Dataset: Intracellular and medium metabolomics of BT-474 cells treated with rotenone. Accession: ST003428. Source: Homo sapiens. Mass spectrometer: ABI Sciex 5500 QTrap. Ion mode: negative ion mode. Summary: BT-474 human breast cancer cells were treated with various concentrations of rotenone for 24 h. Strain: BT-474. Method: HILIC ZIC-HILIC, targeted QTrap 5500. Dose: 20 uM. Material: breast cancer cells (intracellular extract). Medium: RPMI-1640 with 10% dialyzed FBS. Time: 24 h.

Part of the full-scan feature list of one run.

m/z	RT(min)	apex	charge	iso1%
269.249	1.53	4.5e4	-	-
255.230	1.56	1.4e6	-	-
253.217	1.56	1.9e5	-	-
227.202	1.59	6.5e4	-	-
78.960	1.61	7.1e3	-	-
78.960	1.61	4.6e3	-	-
93.035	1.63	2.4e5	-	-
195.045	1.63	1.7e5	-	-
78.960	1.63	5.5e3	-	-
88.052	1.70	4.9e4	-	-
93.035	2.76	1.8e6	-	-
195.045	2.76	1.1e6	-	-
88.052	2.77	1.7e6	-	-
59.014	2.77	9.6e5	-	-
73.030	2.77	6.2e5	-	-
78.960	2.79	8.6e3	-	-
78.960	2.81	1.1e4	-	-
78.960	2.83	9.8e3	-	-
71.014	3.02	9.8e5	-	-
87.009	3.02	6.2e5	-	-
78.960	3.23	1.9e3	-	-
78.960	3.33	1.3e3	-	-
44.998	3.70	7.5e5	-	-
78.960	3.77	7.8e2	-	-
147.045	3.85	1.9e6	-	-
78.960	4.01	7.4e2	-	-
78.960	4.07	7.8e2	-	-
78.960	4.19	8.6e2	-	-
87.009	4.24	1.6e3	-	-
78.960	4.27	1.0e3	-	-
408.011	4.34	7.4e2	-	-
78.960	4.35	4.2e3	-	-
78.960	4.43	6.2e2	-	-
408.011	4.72	1.1e4	-	-
78.960	4.73	2.4e4	-	-
408.011	4.73	1.0e4	-	-
408.011	4.96	1.3e4	-	-
78.960	4.99	2.4e5	-	-
408.011	4.99	1.6e4	-	-
78.960	5.02	2.5e5	-	-
408.011	5.06	1.2e4	-	-
78.960	5.12	4.9e4	-	-
408.011	5.15	2.1e3	-	-
408.011	5.19	8.7e2	-	-
87.009	5.25	2.0e4	-	-
78.960	5.40	8.0e3	-	-
78.960	5.44	1.6e4	-	-
408.011	5.47	1.0e4	-	-
78.960	5.49	5.5e4	-	-
78.960	5.53	8.1e4	-	-
408.011	5.53	3.5e4	-	-
408.011	5.54	5.8e4	-	-
78.960	5.60	1.8e5	-	-
408.011	5.61	6.8e4	-	-
78.960	5.63	1.5e5	-	-
408.011	5.63	5.5e4	-	-
408.011	5.67	5.0e4	-	-
78.960	5.72	4.6e4	-	-
78.960	5.76	2.9e4	-	-
78.960	5.79	9.8e3	-	-
78.960	5.90	5.7e3	-	-
128.035	5.93	1.1e3	-	-
78.960	5.95	4.8e3	-	-
408.011	5.97	1.6e3	-	-
78.960	6.05	3.4e3	-	-
408.011	6.05	1.6e3	-	-
408.011	6.07	3.9e3	-	-
272.900	6.11	4.7e5	-	-
78.960	6.11	3.2e4	-	-
78.960	6.15	3.7e4	-	-
88.040	6.18	5.6e5	-	-
120.012	6.18	3.2e4	-	-
78.960	6.18	1.1e4	-	-
78.960	6.25	5.8e3	-	-
88.040	6.28	4.0e6	-	-
408.011	6.28	3.4e4	-	-
78.960	6.30	1.4e5	-	-
408.011	6.32	7.9e4	-	-
88.040	6.34	4.2e6	-	-
78.960	6.36	2.5e5	-	-
102.056	6.38	1.1e7	-	-
128.035	6.40	5.2e6	-	-
78.960	6.40	1.9e5	-	-
408.011	6.40	8.8e4	-	-
79.957	6.49	6.6e6	-	-
78.960	6.49	1.7e3	-	-
78.960	6.57	1.1e4	-	-
88.040	6.61	4.2e6	-	-
115.004	6.61	1.2e6	-	-
88.040	6.66	4.5e6	-	-
115.004	6.66	1.1e6	-	-
78.960	6.66	5.4e3	-	-
87.009	6.68	1.2e4	-	-
408.011	6.72	1.4e3	-	-
74.007	6.74	1.9e3	-	-
78.960	6.76	3.8e3	-	-
78.960	6.81	3.0e3	-	-
71.014	6.85	3.5e4	-	-
78.960	6.85	2.6e3	-	-
408.011	6.85	1.2e3	-	-
73.033	6.90	2.5e4	-	-
99.009	6.90	2.9e3	-	-
78.960	6.90	2.6e3	-	-
71.014	7.01	4.7e4	-	-
71.014	7.11	5.3e4	-	-
102.056	7.11	4.6e4	-	-
115.004	7.11	1.7e4	-	-
120.012	7.20	4.5e5	-	-
74.007	7.20	1.5e5	-	-
115.004	7.21	1.8e4	-	-
78.960	7.21	4.0e3	-	-
408.011	7.21	1.3e3	-	-
78.960	7.23	3.8e3	-	-
78.960	7.40	1.2e3	-	-
408.011	7.42	6.1e2	-	-
115.004	7.46	3.6e6	-	-
71.014	7.48	1.4e6	-	-
71.014	7.48	3.2e5	-	-
78.960	7.55	2.1e3	-	-
408.011	7.55	7.2e2	-	-
408.011	7.94	2.2e3	-	-
426.020	7.98	1.6e3	-	-
408.011	8.03	3.1e3	-	-
78.960	8.03	1.7e3	-	-
99.009	8.11	1.8e3	-	-
78.960	8.24	1.7e3	-	-
74.007	8.24	1.1e3	-	-
408.011	8.24	7.2e2	-	-
71.014	8.45	4.7e4	-	-
111.009	8.82	4.3e5	-	-
78.960	8.91	9.6e2	-	-
78.960	9.02	1.3e3	-	-
173.009	9.17	4.3e4	-	-
78.960	9.23	1.4e3	-	-
131.083	12.81	5.1e6	-	-
156.078	12.81	3.4e5	-	-
